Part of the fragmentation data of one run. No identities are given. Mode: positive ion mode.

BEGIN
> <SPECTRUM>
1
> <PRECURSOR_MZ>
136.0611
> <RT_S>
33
113.0336  160
117.9559  160
119.0380  360
126.0530  126
136.0624  999
END

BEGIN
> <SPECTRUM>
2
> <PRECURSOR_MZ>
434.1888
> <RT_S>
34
112.1138  105
137.0444  88
169.1035  138
177.9978  70
193.0503  70
200.1707  70
202.8715  76
207.0454  70
213.0876  76
219.0686  76
220.0669  76
235.0558  79
236.0555  97
259.1488  73
275.0900  76
285.0860  82
313.1073  79
348.0391  91
374.1654  111
378.0624  79
432.2448  76
434.1856  999
END

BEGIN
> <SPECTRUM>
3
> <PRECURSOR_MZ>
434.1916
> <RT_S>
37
121.1016  68
144.1006  52
159.0587  49
169.0948  67
201.0704  63
206.0455  47
218.1261  54
229.0115  70
229.0687  52
256.0586  52
262.0778  58
269.0706  61
273.1357  50
278.0791  59
315.2099  56
323.1378  54
337.0948  49
343.1279  59
363.1248  101
407.3299  68
414.0229  58
434.1891  999
END

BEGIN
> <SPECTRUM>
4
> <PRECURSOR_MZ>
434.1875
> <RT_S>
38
94.0657  60
119.0866  63
151.0868  65
155.1543  79
193.0457  55
203.0613  96
210.0732  161
230.1280  84
243.1288  87
246.0849  58
247.1313  94
254.1777  58
274.9839  77
299.1529  67
304.1081  58
316.1426  63
323.1334  77
343.1623  75
383.1626  79
404.0128  58
424.4497  70
434.1893  999
END

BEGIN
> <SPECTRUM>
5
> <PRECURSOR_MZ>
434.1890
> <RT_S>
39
110.0623  67
120.0663  63
127.0870  197
151.0135  78
169.0971  236
171.0821  63
183.1089  106
199.9242  80
201.0668  264
213.0925  67
233.1149  69
257.1996  63
264.1276  139
266.0957  63
267.1767  111
297.2260  89
347.1676  69
363.1040  67
373.0703  65
374.1736  80
417.1619  78
434.1896  999
END

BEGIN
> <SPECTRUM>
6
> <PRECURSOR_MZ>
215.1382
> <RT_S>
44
99.0407  41
116.0690  999
117.0744  30
149.9503  74
154.1251  39
170.1642  30
173.9576  34
184.9809  33
189.0746  30
191.0981  41
196.0622  37
197.0316  30
213.1293  54
215.1399  719
END

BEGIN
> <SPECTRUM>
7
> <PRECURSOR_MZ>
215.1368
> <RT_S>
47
102.0920  89
116.0701  793
125.9863  41
129.1007  66
141.0978  85
143.0243  62
154.0307  41
154.0566  37
155.0673  62
161.1333  39
170.0114  44
176.9857  69
182.0463  46
182.0885  66
184.1062  53
215.1387  999
END

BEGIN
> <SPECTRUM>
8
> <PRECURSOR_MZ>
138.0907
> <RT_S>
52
81.0319  77
117.0402  70
126.0421  204
126.9728  80
138.0887  999
END

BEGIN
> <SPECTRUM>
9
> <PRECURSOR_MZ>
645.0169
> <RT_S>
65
164.9186  675
213.0456  486
287.1363  459
303.0659  513
318.1693  729
340.0287  756
357.0815  540
370.0715  567
394.3799  729
407.7413  513
431.1389  648
433.0634  621
474.9395  648
507.5992  675
511.8862  972
517.1000  675
519.1584  513
543.1263  675
546.0759  594
568.8470  729
602.0197  594
622.0384  999
END

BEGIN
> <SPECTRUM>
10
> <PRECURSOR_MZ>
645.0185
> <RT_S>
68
129.0708  649
215.0748  438
267.1358  421
281.0255  280
299.9070  508
312.0632  368
364.4410  999
471.7202  368
500.7875  491
507.4811  543
509.9420  333
530.9261  298
553.2629  368
589.0457  403
638.7574  280
639.8448  280
643.3264  280
END

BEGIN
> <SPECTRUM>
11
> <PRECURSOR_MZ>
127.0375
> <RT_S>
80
84.9592  610
85.9460  61
86.9552  67
97.9904  74
99.0795  67
109.0269  116
112.9436  61
116.9619  70
127.0368  999
END

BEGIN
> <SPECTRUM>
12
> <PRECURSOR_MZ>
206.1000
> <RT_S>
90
117.0604  41
118.0622  174
119.0677  60
123.1103  75
127.0520  52
128.0538  49
130.0650  49
131.9753  54
132.0732  45
133.0827  52
141.0590  69
142.0648  88
143.0722  41
144.0780  114
146.0587  531
147.0670  43
159.0895  114
170.0569  146
178.0600  58
188.0709  999
189.0720  342
END

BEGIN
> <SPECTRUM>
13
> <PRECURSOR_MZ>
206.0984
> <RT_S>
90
107.0802  63
115.0531  47
117.0567  71
128.0383  39
132.0791  47
133.0802  38
140.0458  38
142.0678  52
143.0737  79
144.0825  69
145.9314  85
146.0592  574
159.0948  88
170.0576  69
171.0733  33
188.0699  999
189.0742  170
END

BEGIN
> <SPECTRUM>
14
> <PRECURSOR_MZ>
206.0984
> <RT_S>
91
99.0092  40
100.9924  42
114.9809  54
115.0522  47
117.0559  32
118.0657  69
132.0833  112
144.0812  48
146.0602  363
147.0615  76
159.0910  126
170.0593  61
181.9512  37
188.0702  999
189.0664  57
191.1162  32
END

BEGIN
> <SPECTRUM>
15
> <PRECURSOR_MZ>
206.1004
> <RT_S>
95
118.0642  59
132.0770  39
144.0823  61
146.0596  268
159.0907  48
188.0697  999
189.0728  150
END

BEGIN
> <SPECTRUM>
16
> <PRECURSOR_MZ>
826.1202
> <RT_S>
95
154.0708  54
182.9711  59
188.0746  194
189.0750  54
205.0970  320
248.9748  63
338.0499  67
405.4501  52
422.1707  54
477.9908  86
494.8335  65
502.5435  56
519.7742  52
537.4694  54
540.0265  75
543.0131  52
586.4229  59
619.7608  84
622.0264  999
622.9890  100
644.4910  56
689.9502  59
END

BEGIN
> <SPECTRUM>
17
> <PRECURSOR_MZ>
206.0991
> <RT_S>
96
115.0524  40
117.0576  36
118.0640  171
142.0627  41
143.0717  64
144.0811  155
146.0599  473
147.0614  35
159.0898  109
160.0739  31
170.0603  57
188.0701  999
189.0737  145
END

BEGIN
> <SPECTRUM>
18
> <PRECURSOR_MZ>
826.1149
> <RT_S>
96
132.0588  42
159.0892  51
188.0718  309
205.0975  337
287.9408  42
342.0721  46
345.0937  44
353.1501  46
356.1186  59
369.4309  49
391.4060  77
393.9740  91
477.9921  55
540.0019  44
594.6115  46
622.0287  999
623.0220  146
624.0126  49
669.1033  46
673.1678  46
710.1342  49
776.8478  68
END

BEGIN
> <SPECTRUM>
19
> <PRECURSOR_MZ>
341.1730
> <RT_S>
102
106.0470  78
135.0566  69
136.0776  153
162.0653  128
163.0912  137
187.0820  81
190.9626  75
196.9199  84
211.0061  69
222.9950  78
223.1051  262
229.9855  115
232.1203  94
240.1034  81
245.1975  94
277.1144  87
281.1445  109
285.9231  72
305.1197  100
325.2211  103
328.2820  103
341.1694  999
END

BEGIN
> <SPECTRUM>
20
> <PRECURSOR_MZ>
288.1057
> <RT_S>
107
84.0725  236
126.0846  314
129.1001  629
130.0480  314
145.0234  303
149.1058  247
154.9430  202
154.9771  258
173.0923  270
198.1133  258
227.1395  213
231.1037  202
256.0893  326
267.7670  416
268.9793  393
269.0397  359
270.0545  292
270.0831  213
270.1725  292
273.0662  270
279.1164  326
288.1090  999
END

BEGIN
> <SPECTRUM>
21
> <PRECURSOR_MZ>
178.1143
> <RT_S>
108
84.9570  247
91.0518  358
103.9515  296
119.0495  999
131.9993  197
151.0890  210
155.9711  345
END

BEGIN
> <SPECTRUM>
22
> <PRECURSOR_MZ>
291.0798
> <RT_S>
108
97.0146  48
179.0258  38
231.0840  114
251.1507  34
289.0880  999
289.1794  38
291.0804  191
END

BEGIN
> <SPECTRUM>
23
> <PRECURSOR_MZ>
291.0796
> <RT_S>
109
231.0841  51
289.0869  999
291.0840  216
END

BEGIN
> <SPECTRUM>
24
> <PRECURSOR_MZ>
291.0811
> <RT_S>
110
231.0861  63
289.0885  999
291.0812  235
END

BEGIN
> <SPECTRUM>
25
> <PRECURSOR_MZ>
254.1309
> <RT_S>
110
87.0442  250
89.0584  971
90.0657  47
103.0393  999
104.0413  114
107.0545  53
119.0671  164
121.0507  51
121.0843  300
122.0895  57
131.0691  485
133.0846  766
134.0929  87
147.0653  150
150.9583  45
164.0583  49
177.1118  137
207.0934  73
207.1211  908
208.1173  51
235.1144  110
239.1487  420
END

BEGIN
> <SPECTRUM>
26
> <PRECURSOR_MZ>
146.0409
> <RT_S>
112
100.9888  21
104.0317  111
113.0332  41
114.9681  31
117.0355  34
120.0252  74
121.9668  24
126.0422  303
128.9492  66
129.1357  39
133.0192  53
133.0331  107
135.0553  38
143.0303  38
146.0409  999
END

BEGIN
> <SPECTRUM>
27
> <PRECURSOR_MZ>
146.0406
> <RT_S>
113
88.9860  21
91.0215  67
100.9876  17
104.0280  33
106.0286  31
113.0337  57
114.9695  20
115.0053  23
117.0372  132
118.9417  22
119.9804  29
121.0213  44
124.0192  47
126.0418  290
127.0461  43
129.9335  27
133.0337  198
133.0565  43
135.0491  116
142.0345  57
146.0413  999
END

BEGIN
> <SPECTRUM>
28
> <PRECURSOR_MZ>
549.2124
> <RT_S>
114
136.0412  33
163.0646  35
167.0228  32
170.0377  35
185.0798  34
199.0468  32
240.1341  56
261.1268  80
275.1041  118
276.9371  43
292.0774  34
297.0422  32
297.0913  999
298.0940  186
313.0683  90
351.1066  39
354.9682  35
366.0548  33
380.0517  33
458.6818  33
460.6624  34
462.5330  47
END

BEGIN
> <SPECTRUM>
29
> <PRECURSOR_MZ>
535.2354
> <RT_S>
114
229.1042  35
261.1319  173
297.0925  999
298.0918  116
END

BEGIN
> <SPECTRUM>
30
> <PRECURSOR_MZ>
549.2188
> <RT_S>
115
86.1019  129
114.0659  84
116.0709  65
147.1149  77
189.0360  101
199.0694  69
224.8878  89
246.1211  74
275.1074  228
279.0674  117
295.1630  113
297.0938  999
298.0966  177
305.0595  72
313.0548  67
350.1495  67
391.1111  67
395.6987  79
430.1998  77
489.9850  141
495.0372  74
547.2747  74
END

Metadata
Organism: Homo sapiens
Instrument: maXis impact HD
This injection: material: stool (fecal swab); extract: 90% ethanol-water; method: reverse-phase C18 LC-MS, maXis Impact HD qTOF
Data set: American Gut Phase 1 - Metabolomics
MassIVE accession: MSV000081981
